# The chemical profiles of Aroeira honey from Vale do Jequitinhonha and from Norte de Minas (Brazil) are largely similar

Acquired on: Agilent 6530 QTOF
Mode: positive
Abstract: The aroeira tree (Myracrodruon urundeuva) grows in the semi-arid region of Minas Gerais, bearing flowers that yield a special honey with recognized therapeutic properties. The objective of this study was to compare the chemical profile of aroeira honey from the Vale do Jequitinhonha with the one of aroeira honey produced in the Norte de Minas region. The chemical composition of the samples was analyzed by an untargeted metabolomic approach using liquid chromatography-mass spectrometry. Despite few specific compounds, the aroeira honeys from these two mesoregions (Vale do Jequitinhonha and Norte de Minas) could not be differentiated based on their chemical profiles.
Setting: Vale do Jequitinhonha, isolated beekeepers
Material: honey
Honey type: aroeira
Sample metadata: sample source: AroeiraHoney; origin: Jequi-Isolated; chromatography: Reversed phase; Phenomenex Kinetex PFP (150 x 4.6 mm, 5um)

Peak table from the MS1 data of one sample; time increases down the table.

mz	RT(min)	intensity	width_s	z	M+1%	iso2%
326.121	8.51	1.1e3	3	-	-	-
310.129	8.51	9.9e2	7	-	-	-
243.939	8.51	9.7e2	6	-	-	-
315.106	8.52	1.0e3	4	-	-	-
325.123	8.53	3.0e3	2	-	-	-
171.056	8.53	2.9e3	3	-	-	-
128.048	8.53	1.6e3	4	-	-	-
324.149	8.53	1.6e3	5	-	-	-
265.022	8.53	1.5e3	12	-	-	-
214.086	8.53	1.5e3	4	-	-	-
169.077	8.53	1.4e3	4	-	-	-
303.138	8.53	1.1e3	14	-	-	-
241.097	8.53	1.0e3	3	-	-	-
263.140	8.54	2.4e3	4	-	-	-
128.050	8.54	2.2e3	6	-	-	-
161.058	8.54	1.1e3	4	-	-	-
331.129	8.54	3.5e3	5	1	30	-
152.982	8.54	9.7e2	7	-	-	-
216.122	8.55	1.1e3	41	-	-	-
109.029	8.56	1.2e3	8	-	-	-
479.167	8.57	1.5e3	4	-	-	-
231.118	8.57	1.4e3	3	-	-	-
329.074	8.57	1.0e3	2	-	-	-
364.183	8.57	1.0e3	4	-	-	-
359.125	8.57	9.5e2	7	-	-	-
127.054	8.58	1.8e3	4	-	-	-
135.081	8.58	1.5e3	5	-	-	-
538.153	8.58	1.3e3	7	-	-	-
387.160	8.58	1.2e3	10	-	-	-
223.064	8.58	1.1e3	12	-	-	-
152.978	8.58	1.0e3	9	-	-	-
399.124	8.58	9.8e2	10	-	-	-
227.079	8.59	3.2e3	5	-	-	-
161.106	8.59	2.2e3	4	-	-	-
100.956	8.59	2.1e3	13	-	-	-
275.049	8.59	2.0e3	14	-	-	-
447.135	8.59	1.6e3	4	-	-	-
365.107	8.59	1.2e3	11	-	-	-
301.005	8.59	1.0e3	4	-	-	-
399.128	8.59	1.0e3	14	-	-	-
